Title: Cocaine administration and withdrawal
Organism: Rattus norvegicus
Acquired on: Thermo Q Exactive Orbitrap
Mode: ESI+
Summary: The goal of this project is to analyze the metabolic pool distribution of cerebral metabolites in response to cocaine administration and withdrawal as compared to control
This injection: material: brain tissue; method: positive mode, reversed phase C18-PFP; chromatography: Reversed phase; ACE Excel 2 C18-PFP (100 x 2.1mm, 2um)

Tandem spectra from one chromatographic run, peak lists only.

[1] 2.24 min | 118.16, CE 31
72.11 <100.0>

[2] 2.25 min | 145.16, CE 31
85.12 <100.0> / 86.10 <5.6> /
103.10 <4.6> / 118.08 <5.1> /
127.05 <47.3>

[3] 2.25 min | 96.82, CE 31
54.99 <11.8> / 69.12 <100.0> /
71.14 <12.1> / 78.00 <6.0> /
79.21 <56.4> / 97.02 <9.4>

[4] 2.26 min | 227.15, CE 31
100.15 <5.8> / 209.19 <100.0>

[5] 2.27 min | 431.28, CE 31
157.14 <7.4> / 203.08 <12.9> /
288.34 <4.5> / 317.23 <4.3> /
335.91 <15.0> / 343.12 <4.4> /
344.89 <8.0> / 349.86 <16.0> /
359.04 <5.8> / 401.91 <4.3> /
413.32 <11.4> / 414.19 <16.1> /
414.85 <6.8> / 419.20 <100.0>

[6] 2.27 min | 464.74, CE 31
161.20 <4.5> / 189.05 <10.4> /
395.51 <5.8> / 400.36 <4.1> /
409.36 <7.0> / 438.29 <4.2> /
444.21 <100.0> / 446.45 <7.6> /
452.83 <29.5>

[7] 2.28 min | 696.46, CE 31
315.07 <7.3> / 317.36 <15.7> /
428.26 <13.0> / 446.35 <21.7> /
527.92 <7.4> / 535.85 <18.2> /
536.60 <20.4> / 543.36 <6.3> /
544.99 <100.0> / 545.99 <10.0> /
554.16 <6.6> / 572.17 <13.4> /
575.26 <19.2> / 576.37 <7.4> /
590.23 <8.7> / 593.54 <8.7> /
602.34 <20.3> / 602.94 <16.0> /
622.01 <33.3> / 622.87 <7.1> /
631.03 <66.6> / 632.06 <11.2> /
636.92 <7.1> / 639.85 <26.2> /
640.72 <17.4> / 646.10 <9.2> /
657.04 <6.0> / 665.53 <9.5> /
669.73 <12.4> / 671.48 <8.6> /
674.52 <39.0> / 675.55 <6.9> /
678.66 <47.0> / 679.43 <10.2> /
687.54 <88.3> / 688.45 <12.6>

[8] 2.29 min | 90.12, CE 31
60.36 <7.9> / 61.05 <14.1> /
61.85 <89.2> / 71.47 <7.5> /
72.16 <100.0> / 90.16 <5.1>

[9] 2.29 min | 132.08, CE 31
86.13 <100.0>

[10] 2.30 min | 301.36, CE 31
101.11 <6.5> / 145.11 <43.0> /
146.13 <4.4> / 159.13 <17.5> /
160.15 <21.3> / 201.15 <60.0> /
202.18 <12.5> / 203.25 <11.0> /
220.19 <27.8> / 221.31 <4.1> /
229.22 <6.4> / 230.30 <6.7> /
242.23 <6.9> / 244.22 <100.0> /
245.26 <16.0>

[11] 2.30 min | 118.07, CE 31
72.12 <100.0>

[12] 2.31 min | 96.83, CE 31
55.10 <8.5> / 68.18 <8.0> /
69.22 <100.0> / 79.09 <10.7>
